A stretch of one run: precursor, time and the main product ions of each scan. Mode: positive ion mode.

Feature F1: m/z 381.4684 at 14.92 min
107.117 62; 137.163 93; 149.120 78
163.205 182; 165.085 61; 169.221 91
181.136 259; 184.179 96; 185.117 51
187.200 487; 197.169 281; 199.166 153
201.021 68; 203.141 200; 207.151 84
215.182 965; 217.130 152; 221.268 83
225.140 658; 227.242 47; 229.203 63
233.180 201; 243.176 1000; 245.179 60
261.173 902; 275.260 380; 279.180 204
293.272 118; 363.242 72

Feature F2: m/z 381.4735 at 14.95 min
129.041 41; 135.117 31; 149.179 76
153.179 46; 155.199 51; 157.197 146
159.208 220; 161.177 102; 163.135 162
165.023 68; 171.179 56; 173.199 146
179.137 64; 181.128 194; 183.054 43
185.148 36; 187.208 133; 197.191 353
199.213 264; 200.189 122; 201.164 144
205.136 67; 215.171 847; 219.174 49
225.108 210; 225.281 38; 229.208 152
233.231 194; 243.155 945; 247.141 54
261.245 1000; 262.183 78; 275.215 153
279.151 130; 293.169 271; 349.273 51

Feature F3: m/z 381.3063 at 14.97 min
128.086 78; 143.991 134; 147.055 68
163.149 77; 165.992 39; 169.191 113
173.129 147; 179.173 94; 181.148 352
182.086 67; 184.080 85; 187.195 64
189.117 37; 193.148 101; 197.173 827
199.171 169; 201.169 233; 203.210 39
205.164 175; 207.148 76; 215.174 958
217.142 111; 225.176 377; 233.137 198
243.186 1000; 247.186 164; 257.201 237
261.193 380; 275.154 403; 279.238 159
293.180 369; 331.023 46

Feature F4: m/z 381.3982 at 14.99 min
123.054 31; 143.124 153; 161.135 43
163.148 49; 169.122 116; 179.205 48
181.181 164; 183.202 47; 184.223 116
187.208 184; 191.177 70; 193.092 62
197.148 444; 199.175 422; 201.162 80
203.085 84; 215.220 725; 216.211 50
217.119 131; 225.129 327; 233.132 48
243.178 1000; 261.226 798; 275.184 420
279.225 111; 293.194 217; 331.184 34
349.299 63

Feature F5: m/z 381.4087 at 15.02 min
111.086 37; 141.128 32; 157.148 39
159.086 41; 161.206 82; 169.113 70
171.195 56; 173.146 141; 179.162 54
181.171 57; 189.226 43; 197.195 346
199.229 217; 201.153 175; 213.211 54
215.188 519; 225.136 286; 229.202 91
243.190 1000; 247.264 111; 257.152 82
261.206 620; 275.181 189; 279.123 60
289.180 49; 293.209 99

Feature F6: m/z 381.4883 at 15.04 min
131.148 39; 149.183 90; 159.167 49
161.153 95; 163.215 68; 164.804 49
169.180 50; 171.102 61; 173.176 80
179.166 114; 181.198 240; 187.209 189
193.133 35; 197.173 355; 199.193 158
201.179 260; 203.162 66; 205.118 133
207.120 80; 215.200 682; 217.187 55
219.135 59; 221.179 70; 225.156 362
233.154 153; 243.168 1000; 247.264 71
261.165 955; 275.194 375; 279.120 41
279.324 37; 293.199 122; 331.193 81

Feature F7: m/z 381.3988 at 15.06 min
125.034 31; 135.168 165; 141.178 49
143.169 49; 147.181 101; 157.117 44
161.198 97; 165.114 63; 171.220 34
173.117 80; 181.174 542; 184.179 53
187.222 186; 193.166 60; 196.054 63
197.144 398; 199.125 188; 201.166 210
205.087 31; 207.223 49; 215.223 507
217.114 49; 221.244 51; 225.245 297
227.086 78; 229.290 49; 233.145 256
243.188 1000; 247.205 108; 257.117 76
261.192 786; 275.203 140; 279.183 136
293.279 266; 363.216 36

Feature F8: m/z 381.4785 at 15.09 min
129.152 33; 155.106 66; 157.204 61
163.146 50; 165.148 66; 173.148 152
179.187 40; 181.197 254; 183.187 34
184.110 43; 187.199 97; 189.195 73
197.195 197; 199.207 198; 201.188 196
215.178 507; 217.236 86; 220.921 49
221.187 36; 225.191 274; 231.119 36
233.201 62; 243.165 1000; 247.117 53
257.096 46; 261.196 459; 275.200 254
279.220 91; 293.121 83; 293.348 52
294.249 39; 363.219 31

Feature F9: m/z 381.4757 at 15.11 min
119.156 57; 135.149 73; 149.171 35
159.169 152; 163.173 41; 169.176 207
173.212 163; 175.171 82; 179.208 133
181.129 360; 184.161 64; 187.201 163
189.237 44; 193.207 55; 197.194 289
199.159 170; 201.202 168; 215.190 426
217.150 36; 219.162 40; 221.183 127
225.168 206; 229.121 106; 233.215 147
243.164 1000; 247.242 89; 251.273 33
257.228 64; 261.168 750; 275.152 211
279.143 119; 280.154 70; 293.241 143
331.205 59; 362.880 37; 363.327 39

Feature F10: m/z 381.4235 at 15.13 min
134.868 35; 157.201 101; 161.169 178
163.169 230; 167.170 43; 171.188 127
173.224 93; 179.151 191; 181.214 539
182.177 34; 183.000 31; 185.240 34
187.198 230; 191.230 31; 195.252 59
197.173 603; 199.182 295; 201.128 148
207.204 45; 214.217 105; 215.202 817
217.194 100; 219.103 72; 225.169 284
229.225 108; 243.175 999; 247.058 68
248.242 53; 261.181 1000; 275.214 425
279.173 59; 293.226 84

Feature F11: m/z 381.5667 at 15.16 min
155.165 32; 161.114 66; 163.194 34
165.158 66; 166.211 35; 173.136 54
179.047 56; 181.130 254; 183.066 56
187.217 160; 191.135 42; 197.179 284
199.207 114; 201.156 287; 203.185 46
205.188 87; 215.155 568; 217.268 42
218.117 34; 225.114 298; 229.134 51
233.125 104; 243.193 1000; 247.262 102
257.114 43; 260.793 32; 261.172 789
275.204 137; 276.085 31; 279.211 49
293.192 117; 331.195 82

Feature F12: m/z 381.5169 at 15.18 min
128.168 59; 135.161 95; 147.086 35
155.181 91; 163.135 83; 166.185 42
169.214 114; 170.967 49; 173.212 61
179.168 208; 181.195 382; 184.165 77
187.190 157; 189.202 47; 195.138 85
197.191 391; 199.162 163; 201.098 214
203.179 46; 205.137 123; 207.003 44
215.169 892; 216.242 48; 221.197 59
225.169 397; 229.183 120; 231.211 48
233.208 204; 243.157 1000; 247.216 65
257.242 45; 261.196 699; 275.200 365
279.249 113; 293.221 187; 345.273 73

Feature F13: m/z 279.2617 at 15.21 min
149.128 434; 201.163 144; 205.203 164
219.123 1000

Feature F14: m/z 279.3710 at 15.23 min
149.119 463; 201.157 288; 204.819 308
205.125 253; 219.120 1000; 237.179 57
243.253 60; 261.023 32

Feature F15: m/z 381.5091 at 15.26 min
147.104 32; 149.193 185; 153.055 34
161.172 204; 163.187 119; 173.166 78
175.112 58; 179.151 122; 181.151 281
183.103 47; 187.196 241; 189.164 41
193.054 50; 197.177 260; 199.207 203
201.197 220; 203.086 66; 205.130 40
215.206 900; 217.136 101; 219.192 52
221.072 102; 225.131 535; 227.242 68
229.073 68; 233.130 55; 243.186 1000
251.230 38; 261.198 812; 275.176 463
277.242 33; 279.224 140; 293.197 254
349.242 51

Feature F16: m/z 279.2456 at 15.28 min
149.136 856; 187.217 74; 201.100 400
205.155 279; 219.115 1000; 261.202 102

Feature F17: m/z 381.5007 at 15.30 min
137.177 32; 147.174 69; 149.071 46
157.196 55; 159.125 108; 163.165 62
166.202 53; 169.187 47; 171.116 95
177.088 32; 179.175 97; 181.189 221
185.207 40; 187.210 110; 189.132 68
197.192 269; 199.181 225; 201.174 193
205.152 124; 215.185 612; 217.211 79
219.211 36; 221.013 70; 221.225 53
225.156 279; 229.204 47; 231.242 38
233.170 106; 243.175 1000; 247.210 48
261.144 420; 261.287 43; 275.219 371
279.182 113; 293.148 139; 313.086 36

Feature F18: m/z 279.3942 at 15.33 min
149.127 526; 183.179 34; 201.140 106
205.134 180; 219.123 1000; 243.210 45

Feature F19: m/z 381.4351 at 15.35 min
133.152 81; 137.152 30; 152.179 47
156.203 31; 163.117 41; 169.169 105
173.154 84; 179.089 80; 181.179 231
183.098 37; 187.213 151; 193.111 33
195.211 33; 197.230 120; 199.151 200
201.103 116; 203.148 33; 205.198 50
215.187 601; 221.030 63; 225.148 319
233.185 68; 243.173 1000; 247.263 180
261.149 734; 275.267 301; 331.154 47
363.196 50

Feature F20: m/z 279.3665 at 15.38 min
149.159 372; 201.176 165; 204.928 94
205.189 151; 219.129 1000

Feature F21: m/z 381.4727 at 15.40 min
115.085 34; 143.178 69; 145.071 33
147.167 40; 157.189 43; 161.175 59
163.091 92; 171.197 34; 175.183 49
179.122 154; 181.188 231; 183.148 53
187.102 132; 189.148 34; 193.148 31
197.193 391; 199.179 170; 201.122 126
215.164 618; 219.240 91; 221.185 68
225.243 149; 229.185 115; 233.135 96
243.150 1000; 247.155 110; 261.177 491
275.211 256; 279.205 90; 289.304 34
293.184 306; 311.211 31

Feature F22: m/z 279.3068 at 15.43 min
149.104 414; 201.071 298; 205.126 411
219.104 1000; 223.230 58

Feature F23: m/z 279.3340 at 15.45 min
145.135 67; 149.118 375; 190.997 50
201.084 102; 205.083 294; 215.086 31
219.117 1000; 223.192 62

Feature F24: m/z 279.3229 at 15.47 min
149.134 939; 191.211 88; 201.138 205
205.144 201; 219.157 1000; 261.131 60

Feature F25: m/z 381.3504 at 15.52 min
135.143 133; 143.148 31; 145.061 73
149.055 39; 157.190 133; 159.141 58
161.162 37; 163.087 121; 169.216 90
173.186 156; 179.182 140; 181.168 348
184.155 55; 187.139 148; 193.144 76
197.142 212; 198.242 35; 199.185 170
200.148 64; 201.181 54; 205.169 30
215.212 899; 217.180 50; 221.241 30
225.234 197; 229.271 39; 242.778 141
243.177 605; 247.194 82; 261.193 1000
269.273 96; 275.250 320; 279.253 43
293.195 204; 364.336 96

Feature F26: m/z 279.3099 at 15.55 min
149.107 387; 183.225 96; 191.161 44
201.089 360; 201.231 58; 204.809 118
205.146 62; 219.141 1000; 223.244 88

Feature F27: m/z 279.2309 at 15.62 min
149.125 792; 167.071 76; 201.145 166
205.135 464; 209.148 35; 215.242 89
219.095 1000; 251.148 42; 261.101 37

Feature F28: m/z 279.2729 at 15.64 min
149.130 344; 173.211 32; 201.138 207
202.179 37; 205.019 71; 205.217 109
219.122 1000; 243.085 34; 247.148 33

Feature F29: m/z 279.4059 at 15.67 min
149.133 364; 167.117 37; 191.118 35
201.147 138; 205.125 262; 219.136 1000
223.179 53; 261.192 54

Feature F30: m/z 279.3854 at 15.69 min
149.124 859; 163.148 32; 169.211 40
201.147 240; 205.151 444; 219.137 1000
233.179 67; 261.127 69

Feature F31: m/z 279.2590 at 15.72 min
149.129 669; 172.994 31; 191.086 92
201.119 303; 202.211 46; 204.980 171
205.169 51; 215.148 61; 217.201 50
219.127 1000; 233.211 39; 261.179 46

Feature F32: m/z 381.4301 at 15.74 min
129.170 39; 143.177 158; 147.186 71
149.115 37; 161.133 57; 163.143 106
165.114 102; 169.196 57; 171.200 211
173.204 110; 175.148 34; 181.188 206
184.171 36; 187.158 241; 189.210 52
191.183 109; 197.195 237; 199.172 188
201.163 369; 203.186 94; 215.175 599
217.214 180; 219.142 71; 225.165 409
229.211 46; 233.219 117; 243.197 946
247.191 250; 257.225 172; 261.161 1000
265.257 42; 275.208 458; 279.250 109
293.252 84; 331.214 51; 363.308 42

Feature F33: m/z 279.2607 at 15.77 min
149.124 487; 191.117 62; 201.055 176
204.764 45; 205.049 117; 205.233 91
219.131 1000

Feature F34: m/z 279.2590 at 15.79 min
149.130 435; 201.157 180; 204.767 40
205.207 210; 219.113 1000; 261.229 56

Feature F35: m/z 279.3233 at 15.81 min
149.104 393; 187.023 32; 201.060 282
201.223 71; 205.158 188; 219.133 1000
243.242 48; 261.168 43

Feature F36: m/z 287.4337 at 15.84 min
159.203 125; 161.188 52; 171.076 32
185.163 55; 187.204 113; 191.221 100
199.233 81; 201.232 49; 203.245 129
205.230 71; 213.227 352; 217.188 82
219.253 31; 229.266 112; 231.264 335
241.248 74; 269.280 1000

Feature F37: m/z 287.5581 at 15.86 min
145.191 118; 149.187 187; 163.206 63
165.208 35; 171.221 70; 175.210 126
183.054 50; 185.198 278; 187.180 369
191.242 55; 199.232 437; 203.182 280
205.218 371; 211.241 38; 213.244 1000
214.242 86; 217.231 377; 219.211 92
227.281 534; 229.233 363; 231.269 996
241.272 56; 243.299 137; 245.209 284
254.305 47; 259.180 178

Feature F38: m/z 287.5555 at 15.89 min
121.155 34; 133.168 46; 149.194 67
157.182 45; 159.185 92; 171.151 33
175.200 112; 185.217 75; 191.234 40
199.209 167; 203.227 124; 205.250 140
213.259 311; 215.212 40; 227.259 219
231.245 211; 232.175 31; 243.287 32
245.247 34; 257.299 143; 259.300 79
269.319 1000

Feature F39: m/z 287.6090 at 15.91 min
171.211 85; 177.156 49; 179.152 34
185.211 97; 187.201 53; 199.128 112
201.216 66; 205.194 111; 213.236 356
214.211 39; 215.267 34; 227.287 78
231.258 274; 243.234 111; 245.297 82
257.294 131; 259.296 123; 269.277 1000

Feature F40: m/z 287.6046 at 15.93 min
133.173 83; 149.162 92; 159.164 93
163.173 77; 171.144 50; 173.198 192
189.237 105; 199.234 48; 203.165 108
213.271 299; 217.234 113; 231.208 244
243.235 33; 257.218 45; 259.286 116
269.292 1000; 270.152 58

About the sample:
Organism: Tithonia diversifolia
Method: positive mode, ion trap
Extract: methanol:water 7:3
Material: leaves
Dataset: C.lacinia e T. diversifolia
